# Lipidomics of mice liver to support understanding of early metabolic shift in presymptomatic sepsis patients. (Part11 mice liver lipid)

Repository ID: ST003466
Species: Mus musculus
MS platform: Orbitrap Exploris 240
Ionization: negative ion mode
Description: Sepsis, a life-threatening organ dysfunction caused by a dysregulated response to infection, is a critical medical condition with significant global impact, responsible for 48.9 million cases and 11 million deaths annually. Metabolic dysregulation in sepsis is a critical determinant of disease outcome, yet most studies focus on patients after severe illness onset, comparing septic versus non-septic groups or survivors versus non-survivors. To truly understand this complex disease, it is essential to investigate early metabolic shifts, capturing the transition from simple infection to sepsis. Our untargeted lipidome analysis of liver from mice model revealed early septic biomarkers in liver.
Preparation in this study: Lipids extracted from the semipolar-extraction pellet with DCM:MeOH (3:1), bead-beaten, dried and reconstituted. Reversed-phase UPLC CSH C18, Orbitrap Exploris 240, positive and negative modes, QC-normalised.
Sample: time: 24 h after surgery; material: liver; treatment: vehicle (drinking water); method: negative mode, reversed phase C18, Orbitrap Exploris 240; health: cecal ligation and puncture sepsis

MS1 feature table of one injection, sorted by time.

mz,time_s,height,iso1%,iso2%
308.907,395,1.1e5,-,-
502.137,395,9.6e4,-,-
597.304,396,3.5e5,40,-
248.960,396,2.5e5,-,-
508.876,396,2.2e5,-,-
378.918,396,2.2e5,-,-
563.334,396,2.0e5,43,-
576.863,396,1.6e5,-,-
274.960,396,1.5e5,-,-
248.849,396,1.5e5,-,-
638.834,396,1.4e5,-,-
525.239,396,9.8e4,-,-
378.857,396,7.9e4,-,-
446.845,396,7.4e4,-,-
524.850,396,7.2e4,-,-
605.381,396,7.2e4,-,-
592.838,396,7.1e4,-,-
316.948,396,6.7e4,-,-
245.984,396,6.5e4,-,-
310.931,397,3.1e5,-,-
421.226,397,2.5e5,29,-
931.678,397,2.4e5,48,-
545.347,397,1.3e5,-,-
486.280,397,1.3e5,-,-
531.238,397,1.1e5,-,-
316.887,397,1.1e5,-,-
531.350,397,1.1e5,-,-
528.238,397,8.2e4,-,-
575.357,397,7.6e4,-,-
294.954,397,7.1e4,-,-
530.239,397,6.8e4,-,-
541.233,397,6.7e4,-,-
361.889,397,2.7e5,-,-
205.988,397,1.9e5,-,-
343.994,397,1.7e5,-,-
307.937,397,1.3e5,-,-
227.894,397,1.2e5,-,-
390.872,397,1.1e5,-,-
514.276,397,1.1e5,-,-
299.919,397,1.0e5,-,-
485.273,397,9.4e4,-,-
561.374,397,6.7e4,54,-
600.225,398,3.5e5,45,64
225.897,398,3.2e5,-,-
215.868,398,2.9e5,-,-
217.866,398,2.1e5,-,-
610.254,398,1.6e5,44,35
229.874,398,1.4e5,-,-
229.921,398,1.4e5,-,-
241.947,398,1.4e5,-,-
420.840,398,1.3e5,-,-
530.270,398,1.2e5,-,-
252.927,398,1.0e5,-,-
554.222,398,9.1e4,-,-
365.884,398,9.1e4,-,-
529.238,398,8.7e4,-,-
456.862,398,8.6e4,-,-
250.847,398,8.3e4,-,-
579.224,398,7.9e4,-,-
626.203,398,7.2e4,-,-
591.199,398,7.1e4,-,-
228.846,398,7.1e4,-,-
887.671,399,2.0e5,66,-
544.194,399,1.9e5,25,-
624.206,399,1.3e5,-,-
560.211,399,1.3e5,-,-
519.327,399,1.2e5,35,-
226.966,399,1.2e5,-,-
246.852,399,1.0e5,-,-
367.906,399,9.6e4,-,-
599.228,399,8.8e4,-,-
489.829,399,6.9e4,-,-
289.938,399,6.6e4,-,-
573.188,399,6.3e4,-,-
204.957,399,6.3e4,-,-
544.350,400,9.2e4,-,-
440.910,400,6.6e4,-,-
737.536,401,1.3e5,-,-
883.538,401,1.1e5,-,-
945.511,401,1.1e5,62,-
877.524,401,2.1e5,44,-
1247.454,401,6.3e4,-,-
1041.485,402,1.5e5,-,-
1056.538,402,1.3e5,-,-
799.528,402,6.5e4,-,-
987.538,403,4.1e5,-,-
939.161,403,3.0e5,74,76
1032.528,403,1.3e5,-,-
300.013,403,1.1e5,-,-
1040.479,403,9.9e4,-,-
855.577,403,7.5e4,-,-
467.190,403,7.0e4,-,-
868.553,404,2.4e5,-,-
223.028,404,2.1e5,-,-
313.078,404,1.5e5,-,-
1109.474,404,1.3e5,-,-
239.903,404,1.3e5,-,-
879.214,404,1.1e5,-,-
1042.491,404,9.3e4,-,-
522.195,404,7.4e4,-,-
